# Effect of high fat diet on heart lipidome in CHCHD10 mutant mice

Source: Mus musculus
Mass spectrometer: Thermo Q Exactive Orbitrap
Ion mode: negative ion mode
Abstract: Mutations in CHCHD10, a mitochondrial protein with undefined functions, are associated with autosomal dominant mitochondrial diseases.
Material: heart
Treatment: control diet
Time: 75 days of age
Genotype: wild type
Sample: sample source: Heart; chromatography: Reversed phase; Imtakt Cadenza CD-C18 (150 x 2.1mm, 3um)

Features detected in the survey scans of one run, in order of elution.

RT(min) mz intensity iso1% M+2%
1.98 471.0713 5.6e5 22 -
1.98 494.0374 5.5e5 - -
1.98 330.0695 5.2e5 - -
1.98 306.0767 5.1e5 - -
1.98 455.1026 5.1e5 - -
1.98 360.9110 5.1e5 - -
1.98 491.9334 5.1e5 - -
1.98 406.0198 5.0e5 - -
1.98 346.9726 5.0e5 - -
1.98 256.0504 4.5e5 - -
1.98 440.0285 4.5e5 - -
1.98 576.9605 4.4e5 - -
1.98 598.9433 4.2e5 - -
1.98 517.9375 4.0e5 - -
1.98 614.9173 4.0e5 - -
1.98 543.0158 3.9e5 - -
1.98 670.8790 3.9e5 - -
1.98 438.9274 3.7e5 - -
1.98 525.8787 3.6e5 - -
1.98 354.9658 3.5e5 - -
1.98 488.0031 3.5e5 - -
1.98 583.8379 3.3e5 - -
1.98 435.9711 3.3e5 - -
1.98 721.9609 3.2e5 - -
1.98 358.0928 3.2e5 - -
1.98 493.9684 3.2e5 - -
1.98 413.1431 3.1e5 - -
1.98 451.9462 3.0e5 - -
1.98 285.1128 2.9e5 - -
1.98 299.0878 2.9e5 - -
1.98 258.0751 2.9e5 - -
1.98 635.0255 2.8e5 - -
1.98 361.0207 2.8e5 - -
1.98 672.8761 2.8e5 - -
1.98 350.9918 2.7e5 - -
1.98 513.9620 2.7e5 - -
1.98 501.9631 2.7e5 - -
1.98 346.9336 2.7e5 - -
1.98 654.9046 2.6e5 - -
1.98 283.1139 2.5e5 - -
1.98 314.0877 2.5e5 - -
1.98 362.9081 2.5e5 - -
1.98 503.9773 2.4e5 - -
1.98 477.9953 2.4e5 - -
1.98 581.0186 2.4e5 - -
1.98 455.0295 2.4e5 - -
1.98 452.1386 2.3e5 - -
1.98 366.9653 2.2e5 - -
1.98 603.0016 2.1e5 - -
1.98 338.9915 2.1e5 - -
1.98 523.9916 2.1e5 - -
1.98 243.9663 2.1e5 - -
1.98 476.0072 2.1e5 - -
1.98 328.9630 2.1e5 - -
1.98 554.1413 2.0e5 - -
1.98 491.9806 2.0e5 - -
1.98 761.9131 2.0e5 - -
1.98 471.0036 1.9e5 - -
1.98 311.0144 1.9e5 - -
1.98 456.0152 1.8e5 - -
1.98 424.0561 1.8e5 - -
1.98 422.9533 1.8e5 - -
1.98 414.9603 1.7e5 - -
1.98 657.0073 1.7e5 - -
1.98 497.9886 1.7e5 - -
1.98 295.0009 1.6e5 - -
1.98 547.9662 1.6e5 - -
1.98 370.9401 1.5e5 - -
1.98 531.9929 1.5e5 - -
1.98 650.9745 1.5e5 - -
1.98 568.9899 1.5e5 - -
1.98 345.0978 1.4e5 - -
1.98 260.0722 1.4e5 - -
1.98 922.8872 1.4e5 - -
1.98 439.0555 1.3e5 - -
1.98 376.0200 1.3e5 - -
1.98 449.0313 1.3e5 - -
1.98 330.9598 1.3e5 - -
1.98 519.9340 1.2e5 - -
1.98 337.0536 1.2e5 - -
1.98 494.0553 1.1e5 - -
1.98 222.0984 7.5e4 - -
1.98 619.0508 7.5e4 - -
1.98 587.0264 5.8e4 - -
1.98 868.9563 5.1e4 - -
2.00 499.0516 5.8e5 - -
2.00 577.0410 5.8e5 - -
2.00 282.0846 5.0e5 - -
2.00 593.0152 4.4e5 - -
2.00 268.0707 4.2e5 - -
2.00 336.0917 3.9e5 - -
2.00 759.9173 3.8e5 - -
2.00 543.0620 3.4e5 - -
2.00 498.0317 3.3e5 - -
2.00 420.1253 3.2e5 - -
2.00 419.0217 3.2e5 - -
2.00 505.1069 3.2e5 - -
2.00 411.9932 3.0e5 - -
2.00 451.0990 3.0e5 - -
2.00 410.1274 2.9e5 - -
